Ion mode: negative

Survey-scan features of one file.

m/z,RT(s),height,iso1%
223.054,329,1.2e1,-
206.973,329,1.0e1,-
141.870,329,5.1e0,-
599.234,330,1.1e1,-
174.831,330,9.1e0,-
101.937,330,6.2e0,-
100.927,331,1.0e1,-
172.831,331,1.8e1,-
759.236,331,1.2e1,-
673.229,331,9.1e0,-
730.057,332,1.3e1,-
134.865,332,6.1e0,-
112.982,332,5.1e0,-
677.132,332,3.0e1,-
223.061,332,1.9e1,-
183.019,332,1.1e1,-
173.868,333,1.4e1,-
536.323,333,8.3e0,-
535.310,333,2.2e1,-
168.836,334,1.4e1,-
135.899,334,4.3e0,-
101.940,335,1.0e1,-
132.865,335,7.1e0,-
757.241,335,1.4e1,-
206.966,335,8.1e0,-
134.989,336,8.3e0,-
208.826,337,4.1e0,-
100.932,337,8.4e0,-
445.105,337,5.1e0,-
523.345,338,1.9e1,-
179.105,338,7.1e0,-
118.992,338,6.7e0,-
114.927,338,4.1e0,-
125.876,338,2.0e1,-
159.879,338,9.1e0,-
125.872,339,2.8e1,-
225.111,339,2.5e1,-
170.833,339,2.5e1,-
207.924,339,4.1e0,-
197.805,340,6.1e0,-
